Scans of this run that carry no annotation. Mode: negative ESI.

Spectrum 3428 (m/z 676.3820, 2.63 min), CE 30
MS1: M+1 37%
strong (>30%): 115.0402 279.2336
medium (5-30%): 76.4379 79.1660 213.5975 337.6126 384.6250 504.3093

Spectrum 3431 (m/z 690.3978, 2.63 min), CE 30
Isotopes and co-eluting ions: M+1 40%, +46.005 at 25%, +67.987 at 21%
strong (>30%): 99.0456 100.9341 122.9855 129.0558 169.0509 204.9525 279.2361 281.2511 518.7646

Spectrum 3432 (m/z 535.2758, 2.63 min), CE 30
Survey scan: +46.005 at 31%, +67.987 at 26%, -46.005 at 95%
strong (>30%): 57.0350 59.0139 67.9977 97.0660 99.0454 113.0253 137.1703

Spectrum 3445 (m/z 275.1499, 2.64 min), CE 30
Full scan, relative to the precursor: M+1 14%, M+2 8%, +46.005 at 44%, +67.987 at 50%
strong (>30%): 59.0139 99.0455 275.1522

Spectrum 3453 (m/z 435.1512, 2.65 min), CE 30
strong (>30%): 435.1509
medium (5-30%): 57.0345 59.0139 95.0497 99.0447 144.0032 170.0394 181.8725 388.7790

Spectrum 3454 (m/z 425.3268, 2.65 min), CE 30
strong (>30%): 425.3262
medium (5-30%): 59.0141 61.9883 170.9310 308.1211

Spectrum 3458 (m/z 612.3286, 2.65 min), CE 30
strong (>30%): 279.7808 398.6790 416.2823 612.3319

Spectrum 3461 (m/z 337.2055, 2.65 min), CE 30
strong (>30%): 59.0140 92.0698 95.9770 165.0052 199.2095 255.1988 289.9376 337.2057

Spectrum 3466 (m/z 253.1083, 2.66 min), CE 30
strong (>30%): 209.1559
medium (5-30%): 61.4888

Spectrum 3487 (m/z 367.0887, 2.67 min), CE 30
strong (>30%): 367.0880
medium (5-30%): 51.9233 96.1148 97.0437 105.1052 144.9829

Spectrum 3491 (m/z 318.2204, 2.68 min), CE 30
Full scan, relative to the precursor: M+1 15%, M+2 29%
strong (>30%): 59.0140 235.9754
medium (5-30%): 50.3439 70.7705 101.4286 109.7676 129.8012

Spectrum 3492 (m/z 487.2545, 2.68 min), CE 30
strong (>30%): 56.0533 59.0139 177.0958 427.0560
medium (5-30%): 190.2292 287.8036

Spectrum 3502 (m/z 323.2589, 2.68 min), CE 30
strong (>30%): 61.5579 63.9749 64.6971 65.2934 70.3449 74.7652 126.3577 323.2611

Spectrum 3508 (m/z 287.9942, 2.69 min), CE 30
strong (>30%): 59.0138
medium (5-30%): 203.9721 227.9741 285.7618

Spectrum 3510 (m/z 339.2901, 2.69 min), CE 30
strong (>30%): 339.2902
weak (<5%): 85.9767

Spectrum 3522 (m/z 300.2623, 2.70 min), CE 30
strong (>30%): 300.2615
medium (5-30%): 59.0139 87.0086 90.9608

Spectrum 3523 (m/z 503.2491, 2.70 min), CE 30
strong (>30%): 279.2331
medium (5-30%): 140.0120 280.2371
weak (<5%): 87.0086 94.8751 242.0439 279.9531

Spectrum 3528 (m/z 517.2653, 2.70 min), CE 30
strong (>30%): 59.0139 61.9883 95.0391 391.3595 482.9134

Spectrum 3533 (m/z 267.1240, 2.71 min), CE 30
strong (>30%): 89.0423 97.8819 125.0790 226.2239

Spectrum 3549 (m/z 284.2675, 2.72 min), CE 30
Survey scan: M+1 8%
strong (>30%): 284.2679
medium (5-30%): 87.0089 280.9445

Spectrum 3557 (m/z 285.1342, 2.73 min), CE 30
strong (>30%): 52.0634 59.0138 78.9594 216.0249 267.1970

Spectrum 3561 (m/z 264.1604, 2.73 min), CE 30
strong (>30%): 264.1606
medium (5-30%): 51.2197 52.1323 104.6124

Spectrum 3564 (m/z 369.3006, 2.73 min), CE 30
strong (>30%): 369.3052
medium (5-30%): 59.0141 69.6413 70.3627 71.6419 96.2218 100.3807 237.6690

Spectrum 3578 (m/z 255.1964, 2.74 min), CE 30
strong (>30%): 255.1968
medium (5-30%): 87.0083

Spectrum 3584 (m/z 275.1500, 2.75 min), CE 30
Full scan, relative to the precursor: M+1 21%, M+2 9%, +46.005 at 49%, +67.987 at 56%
strong (>30%): 57.0346 59.0139 143.0718 275.1520

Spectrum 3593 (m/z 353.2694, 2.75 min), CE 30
strong (>30%): 59.0141 227.0601 243.9949 353.2654

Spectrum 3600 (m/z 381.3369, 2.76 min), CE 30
strong (>30%): 381.3399
medium (5-30%): 59.0139 217.0023 299.2600 334.8524

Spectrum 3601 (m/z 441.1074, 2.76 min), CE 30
strong (>30%): 396.3018 425.0774
medium (5-30%): 59.0139 118.0307 249.2491 272.9971 397.3033

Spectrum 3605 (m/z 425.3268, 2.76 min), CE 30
strong (>30%): 59.0141 208.0867 425.3280
medium (5-30%): 156.1592

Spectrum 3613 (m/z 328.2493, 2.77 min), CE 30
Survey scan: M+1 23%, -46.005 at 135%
strong (>30%): 59.0139 244.0148 312.1484

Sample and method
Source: Caenorhabditis elegans
Acquired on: Thermo Orbitrap ID-X Tribrid
Material: whole worms (day 1 adults)
Genotype: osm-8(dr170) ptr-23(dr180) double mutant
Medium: NGM plates with OP50, 51 mM NaCl
Method: negative mode lipidomics, C18
Time: day 1 adult
Sample: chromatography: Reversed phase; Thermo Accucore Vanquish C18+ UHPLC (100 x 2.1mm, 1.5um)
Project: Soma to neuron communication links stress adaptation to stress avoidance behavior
